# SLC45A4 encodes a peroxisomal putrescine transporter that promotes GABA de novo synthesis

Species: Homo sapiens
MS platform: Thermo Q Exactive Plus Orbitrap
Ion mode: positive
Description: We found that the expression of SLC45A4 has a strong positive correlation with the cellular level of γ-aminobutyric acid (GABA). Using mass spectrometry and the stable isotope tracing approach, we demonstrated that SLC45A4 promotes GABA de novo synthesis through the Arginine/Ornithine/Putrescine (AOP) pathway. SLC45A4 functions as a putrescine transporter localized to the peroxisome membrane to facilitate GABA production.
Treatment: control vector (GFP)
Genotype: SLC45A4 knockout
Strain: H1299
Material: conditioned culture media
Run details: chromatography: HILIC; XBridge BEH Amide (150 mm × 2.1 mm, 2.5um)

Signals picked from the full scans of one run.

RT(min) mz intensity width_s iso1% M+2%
3.76 594.940 7.6e4 2 - -
3.76 523.863 7.3e4 6 - -
3.76 551.916 7.1e4 4 - -
3.76 568.922 6.8e4 4 - -
3.76 553.896 6.7e4 3 - -
3.76 304.903 6.6e4 6 - -
3.76 482.406 5.7e4 32 - -
3.76 658.947 5.4e4 2 - -
3.76 240.181 5.3e4 48 - -
3.76 202.144 4.8e4 3 - -
3.76 435.846 4.8e4 2 - -
3.76 669.824 4.6e4 5 - -
3.76 577.872 2.3e5 5 - -
3.76 512.895 2.0e5 6 - -
3.76 556.886 1.6e5 5 - -
3.76 610.930 1.6e5 2 - -
3.76 611.945 1.2e5 5 - -
3.76 616.918 8.6e4 7 - -
3.76 583.896 8.4e4 6 - -
3.76 589.940 7.3e4 4 - -
3.76 479.862 6.2e4 5 - -
3.76 529.922 6.1e4 4 - -
3.76 555.324 4.3e4 3 - -
3.77 600.922 1.1e5 7 - -
3.77 656.949 5.7e4 6 - -
3.77 540.833 4.5e4 3 - -
3.77 291.253 4.3e4 15 - -
3.77 242.023 9.4e4 33 - -
3.77 286.126 4.7e4 4 - -
3.78 184.046 6.9e4 38 - -
3.78 124.024 4.7e4 9 - -
3.78 584.859 4.3e4 2 - -
3.78 400.254 5.2e4 31 - -
3.79 183.062 5.0e4 36 - -
3.80 180.979 6.7e4 28 - -
3.80 154.005 4.3e4 9 - -
3.80 179.118 4.5e4 13 - -
3.81 218.034 5.6e4 13 - -
3.81 241.973 5.3e4 24 - -
3.81 198.149 4.3e4 12 - -
3.82 155.076 4.6e4 14 - -
3.83 201.997 7.1e4 26 - -
3.83 199.073 4.5e4 13 - -
3.83 392.288 4.6e4 13 - -
3.83 115.076 4.4e4 11 - -
3.84 146.019 5.1e4 29 - -
3.85 239.978 1.2e5 24 - -
3.86 200.034 1.3e5 28 - -
3.86 399.178 4.9e4 13 - -
3.86 213.160 4.5e4 22 - -
3.87 280.954 6.6e4 33 - -
3.87 210.019 4.8e4 13 - -
3.88 198.186 4.8e4 15 - -
3.88 152.071 4.4e4 14 - -
3.88 121.040 4.4e4 8 - -
3.89 258.030 4.9e4 31 - -
3.89 158.013 4.8e4 34 - -
3.91 222.005 2.3e5 28 - -
3.91 202.001 1.5e5 33 - -
3.91 223.058 4.6e4 35 - -
3.92 141.066 4.6e4 15 - -
3.92 225.196 4.3e4 12 - -
3.92 202.144 4.2e4 13 - -
3.92 183.010 5.4e4 32 - -
3.93 139.018 4.7e4 16 - -
3.94 176.997 1.7e5 37 - -
3.94 141.983 1.2e5 34 - -
3.94 184.057 5.5e4 19 - -
3.94 140.068 5.2e4 27 - -
3.95 181.015 1.4e5 33 - -
3.96 176.066 4.4e4 2 - -
3.96 238.165 4.4e4 18 - -
3.96 184.133 4.2e4 4 - -
3.96 159.970 1.1e5 35 - -
3.97 115.062 2.2e5 6 - -
3.98 146.165 4.6e4 5 - -
4.00 176.140 2.3e5 7 - -
4.00 248.043 6.7e4 9 - -
4.00 378.129 4.9e4 11 - -
4.01 617.888 6.9e4 2 - -
4.01 289.069 6.9e4 9 - -
4.01 358.162 5.1e4 8 - -
4.01 305.056 4.6e4 4 - -
4.01 504.338 4.3e4 13 - -
4.01 357.283 4.2e4 9 - -
4.01 567.942 2.4e5 3 - -
4.01 581.919 2.3e5 5 25 -
4.01 478.861 2.2e5 4 - -
4.01 573.912 2.0e5 2 - -
4.01 668.822 1.6e5 2 - -
4.01 533.887 1.6e5 2 - -
4.01 512.896 1.5e5 2 - -
4.01 173.129 1.5e5 13 - -
4.01 495.869 1.5e5 2 - -
4.01 586.964 1.3e5 5 - -
4.01 577.872 1.0e5 1 - -
4.01 685.849 9.7e4 2 - -
4.01 335.181 9.5e4 10 - -
4.01 598.945 9.2e4 4 - -
4.01 828.677 8.9e4 1 - -
4.01 556.886 8.4e4 3 - -
4.01 593.905 5.4e4 3 - -
4.01 302.196 5.4e4 192 - -
4.01 562.845 5.3e4 2 - -
4.01 616.917 5.2e4 4 - -
4.01 553.895 4.9e4 1 - -
4.01 296.171 4.5e4 4 - -
4.01 373.175 4.4e4 4 - -
4.02 133.099 7.6e4 10 - -
4.02 596.916 6.6e4 2 - -
4.02 312.165 5.3e4 226 - -
4.02 177.038 4.9e4 15 - -
4.02 363.118 4.9e4 14 - -
4.02 721.507 5.0e4 5 - -
4.03 401.207 2.0e5 8 29 -
4.03 457.304 5.1e4 6 - -
4.03 127.123 4.5e4 48 - -
4.04 73.029 4.3e4 40 - -
4.04 460.312 4.2e4 19 - -
4.05 89.048 5.2e4 9 - -
4.05 555.892 1.5e5 2 - -
4.05 201.976 5.2e4 18 - -
4.06 155.076 5.4e4 5 - -
4.07 195.149 4.6e4 47 - -
4.07 94.066 4.4e4 10 - -
4.08 242.100 6.2e4 59 - -
4.08 241.148 4.4e4 2 - -
4.08 446.260 4.2e4 7 - -
4.09 437.291 4.6e4 20 - -
4.10 266.175 4.7e4 5 - -
4.10 606.871 5.8e4 16 - -
4.10 121.125 4.8e4 4 - -
4.10 672.409 4.4e4 3 - -
4.11 591.938 2.3e5 2 31 -
4.11 595.915 1.6e5 9 39 -
4.11 657.944 1.6e5 10 - -
4.11 574.940 1.4e5 2 - -
4.11 596.937 1.3e5 2 - -
4.11 496.304 7.0e4 34 - -
4.11 559.920 6.5e4 13 - -
4.11 509.847 6.0e4 1 - -
4.11 567.903 5.8e4 1 - -
4.11 616.917 5.6e4 1 - -
4.11 605.867 5.2e4 2 - -
4.11 395.239 4.6e4 16 - -
4.11 326.217 4.4e4 3 - -
4.11 186.113 4.4e4 3 - -
4.11 268.212 4.4e4 16 - -
4.13 420.270 1.1e5 5 - -
4.14 177.135 5.1e4 3 - -
4.16 430.265 4.6e4 13 - -
4.19 75.101 4.2e4 5 - -
4.19 562.895 1.2e5 3 - -
4.19 577.913 7.0e4 4 - -
4.19 555.864 5.8e4 4 - -
4.19 388.212 5.7e4 24 - -
4.19 573.912 4.5e4 2 - -
4.20 591.938 1.7e5 4 26 25
4.20 595.933 1.5e5 3 - -
4.20 574.912 1.4e5 4 - -
4.20 512.859 5.8e4 4 - -
4.20 610.931 5.7e4 4 - -
4.20 529.886 5.4e4 3 - -
4.20 555.890 5.0e4 2 - -
4.20 587.909 4.6e4 3 - -
4.22 298.186 4.9e4 32 - -
4.22 155.076 4.5e4 7 - -
4.22 86.061 5.8e4 101 - -
4.22 400.254 4.6e4 9 - -
4.22 213.160 4.5e4 19 - -
4.24 524.882 5.7e4 4 - -
4.24 616.941 5.3e4 1 - -
4.24 544.904 5.0e4 3 - -
4.24 247.154 4.4e4 12 - -
4.24 610.931 5.6e4 4 - -
4.24 446.260 4.8e4 18 - -
4.24 271.115 4.2e4 6 - -
4.25 105.105 1.5e5 6 - -
4.25 100.051 7.4e4 19 - -
4.25 415.278 5.3e4 27 - -
4.25 163.100 4.3e4 10 - -
4.25 222.113 4.2e4 16 - -
4.26 239.089 1.2e5 22 - -
4.26 148.114 9.8e4 6 - -
4.26 157.084 4.7e4 15 - -
4.28 105.114 9.0e4 6 - -
4.28 128.954 7.3e4 24 - -
4.28 193.108 5.5e4 242 - -
4.28 322.186 5.2e4 27 - -
4.29 588.959 1.8e5 3 - -
4.29 581.918 1.5e5 2 - -
4.29 574.912 1.5e5 2 - -
4.29 595.933 1.4e5 2 - -
4.29 629.913 9.7e4 6 - -
4.29 542.893 8.4e4 6 - -
4.29 509.847 8.0e4 14 - -
4.29 117.066 4.7e4 33 - -
4.29 127.123 4.3e4 7 - -
4.29 430.265 4.3e4 3 - -
4.29 244.227 4.2e4 3 - -
4.29 591.938 1.8e5 2 - -
4.29 643.928 1.6e5 2 - -
4.29 104.074 1.1e5 4 - -
4.29 555.865 9.3e4 2 - -
4.29 521.867 8.3e4 5 - -
4.29 598.928 8.0e4 2 - -
4.29 533.885 7.2e4 2 - -
4.29 524.864 5.8e4 4 - -
4.29 256.264 5.6e4 71 - -
4.29 559.920 5.5e4 4 - -
4.29 191.128 4.6e4 27 - -
4.29 209.139 4.2e4 8 - -
4.30 353.117 1.7e5 19 - -
4.30 581.897 1.2e5 5 - -
4.30 392.265 9.7e4 29 - -
4.30 402.234 9.0e4 30 - -
4.30 567.903 6.4e4 7 - -
4.30 567.941 5.3e4 2 - -
4.30 393.265 5.1e4 33 - -
4.31 121.040 5.5e4 53 - -
4.32 172.058 8.8e4 23 - -
4.32 192.123 6.6e4 45 - -
4.32 127.062 4.6e4 28 - -
4.32 366.140 1.3e5 21 - -
4.32 95.025 4.9e4 17 - -
4.32 145.097 4.8e4 23 - -
4.33 200.201 5.6e4 113 - -
4.33 183.161 4.2e4 5 - -
4.33 550.875 1.3e5 5 - -
4.33 524.880 6.9e4 7 - -
4.33 529.886 6.0e4 8 - -
4.33 615.899 4.3e4 4 - -
4.35 74.061 5.1e4 32 - -
4.35 197.122 4.5e4 14 - -
4.35 606.871 4.5e4 12 - -
4.37 90.092 1.4e5 24 - -
4.37 143.082 4.4e4 6 - -
4.37 178.108 4.2e4 35 - -
4.38 158.190 5.1e4 15 - -
4.38 267.195 4.7e4 34 - -
4.38 183.113 4.6e4 8 - -
4.38 119.086 4.5e4 41 - -
4.39 196.155 4.2e4 5 - -
4.40 221.140 1.1e5 15 - -
4.40 101.071 2.3e5 11 - -
4.40 206.139 1.1e5 48 - -
4.40 93.022 5.7e4 57 - -
4.40 197.122 4.4e4 20 - -
4.41 358.207 1.4e5 25 - -
4.41 207.159 1.0e5 30 - -
4.41 205.033 4.8e4 12 - -
4.41 172.097 4.4e4 38 - -
4.41 146.165 7.5e4 11 - -
4.41 198.149 5.3e4 30 - -
4.41 157.170 5.2e4 49 - -
4.41 112.113 5.1e4 30 - -
4.42 219.110 1.2e5 43 - -
4.43 115.076 6.2e4 47 - -
4.43 182.139 4.8e4 30 - -
4.43 399.178 1.2e5 25 - -
4.43 474.249 6.0e4 9 - -
4.43 169.127 5.2e4 128 - -
4.43 252.181 5.1e4 41 - -
4.43 244.227 4.6e4 3 - -
4.43 225.196 4.4e4 15 - -
4.44 156.138 1.7e5 33 - -
4.44 393.298 1.4e5 21 - -
4.44 265.177 1.2e5 153 - -
4.44 167.013 1.1e5 16 - -
4.44 141.066 5.9e4 63 - -
4.44 207.124 5.1e4 55 - -
4.44 332.183 5.0e4 9 - -
4.44 406.280 2.2e5 37 25 -
4.44 106.087 1.5e5 41 - -
4.44 306.264 6.3e4 28 - -
4.44 130.061 6.2e4 63 - -
4.44 176.066 4.8e4 4 - -
4.45 179.118 6.5e4 77 - -
4.45 120.102 6.5e4 10 - -
4.45 163.112 6.1e4 221 - -
4.45 629.913 5.3e4 2 - -
4.45 247.154 4.7e4 11 - -
4.45 550.875 1.1e5 4 - -
4.45 572.892 1.0e5 3 - -
4.45 512.859 9.1e4 3 - -
4.45 581.919 7.7e4 2 - -
4.45 529.886 7.4e4 3 - -
4.45 555.924 6.3e4 7 - -
4.45 598.927 5.7e4 3 - -
4.45 527.876 5.7e4 2 - -
4.45 615.940 5.4e4 2 - -
4.45 574.943 5.3e4 2 - -
4.45 544.903 5.3e4 1 - -
4.45 612.943 5.0e4 3 - -
4.45 521.867 4.9e4 2 - -
4.45 264.181 4.4e4 4 - -
4.46 113.071 7.2e4 131 - -
4.46 509.846 7.0e4 4 - -
4.46 156.102 6.4e4 48 - -
4.46 167.118 6.1e4 101 - -
4.46 192.138 5.8e4 76 - -
4.46 126.066 5.7e4 32 - -
4.46 238.165 5.4e4 99 - -
4.46 567.903 5.1e4 3 - -
4.46 179.128 4.9e4 31 - -
4.46 400.254 4.8e4 60 - -
4.46 168.138 4.7e4 33 - -
4.46 73.029 4.4e4 14 - -
4.46 183.102 6.4e4 40 - -
4.46 153.103 5.7e4 85 - -
4.46 228.196 5.5e4 36 - -
4.46 146.081 5.2e4 35 - -
4.46 291.253 4.8e4 43 - -
4.47 293.196 5.6e4 155 - -
4.48 111.067 8.0e4 19 - -
4.48 101.060 6.6e4 37 - -
4.48 188.128 5.6e4 46 - -
4.48 177.112 4.8e4 27 - -
4.48 253.191 4.7e4 33 - -
4.48 441.297 4.5e4 12 - -
4.48 219.174 4.4e4 11 - -
4.48 123.081 4.3e4 6 - -
4.48 219.134 1.7e5 56 - -
4.48 129.077 1.4e5 39 - -
4.48 235.154 7.8e4 32 - -
4.48 209.129 5.7e4 38 - -
4.48 184.133 5.6e4 40 - -
4.48 204.102 4.9e4 26 - -
4.48 240.131 4.8e4 5 - -
4.48 488.395 4.6e4 5 - -
4.48 114.067 4.3e4 4 - -
4.49 148.097 1.5e5 30 - -
4.49 133.099 8.0e4 11 - -
4.49 120.056 5.3e4 45 - -
4.49 363.118 5.2e4 11 - -
4.49 175.108 5.1e4 15 - -
4.49 198.113 5.0e4 12 - -
4.49 437.291 4.8e4 18 - -
4.49 184.986 4.7e4 11 - -
4.49 328.212 4.4e4 5 - -
4.49 200.128 1.2e5 35 - -
4.49 185.129 6.1e4 55 - -
4.49 266.175 5.2e4 32 - -
4.49 278.212 4.9e4 18 - -
4.49 174.113 4.6e4 32 - -
4.49 272.258 4.6e4 6 - -
4.49 153.077 4.6e4 15 - -
4.49 267.180 4.2e4 3 - -
4.50 226.144 7.7e4 42 - -
4.50 177.038 6.5e4 31 - -
4.50 181.134 5.5e4 77 - -
4.50 139.087 4.7e4 78 - -
4.50 378.129 4.3e4 8 - -
4.50 226.180 1.7e5 34 - -
4.50 244.191 1.1e5 30 - -
4.50 245.095 1.0e5 6 - -
4.50 135.003 9.1e4 6 - -
4.50 301.213 6.8e4 42 - -
4.50 267.172 6.0e4 31 - -
4.50 202.144 5.7e4 39 - -
4.50 322.213 5.0e4 43 - -
4.50 155.076 4.8e4 35 - -
4.51 174.149 6.2e4 40 - -
4.51 680.480 5.7e4 14 - -
4.51 88.040 5.6e4 39 - -
4.51 247.227 5.2e4 38 - -
4.51 324.275 4.7e4 61 - -
4.51 324.202 4.5e4 6 - -
4.51 197.129 4.3e4 11 - -
4.52 315.123 2.2e5 29 - -
4.52 344.158 1.3e5 37 - -
4.52 388.342 1.2e5 16 - -
4.52 158.118 8.1e4 17 - -
4.52 235.118 8.1e4 18 - -
4.52 198.185 6.4e4 39 - -
4.52 183.077 6.0e4 37 - -
4.52 167.107 5.6e4 13 - -
4.52 222.149 5.2e4 56 - -
4.52 243.064 5.2e4 26 - -
4.52 186.113 5.1e4 37 - -
4.52 264.253 5.7e4 43 - -
4.52 256.155 5.1e4 28 - -
4.52 567.901 4.9e4 2 - -
4.52 129.019 4.3e4 6 - -
4.53 253.128 2.3e5 6 - -
4.53 175.097 4.8e4 20 - -
4.53 90.056 4.3e4 15 - -
4.53 527.876 4.2e4 3 - -
4.53 591.938 1.2e5 5 39 -
4.53 584.917 8.8e4 5 - -
4.53 244.998 8.6e4 6 - -
4.53 521.868 5.4e4 7 - -
4.53 195.149 5.4e4 68 - -
4.53 610.932 5.1e4 4 - -
4.53 559.921 4.8e4 5 - -
4.53 606.871 4.7e4 10 - -
4.53 672.410 4.4e4 4 - -
4.54 84.056 8.4e4 32 - -
4.54 185.081 7.1e4 12 - -
4.54 97.065 4.4e4 8 - -
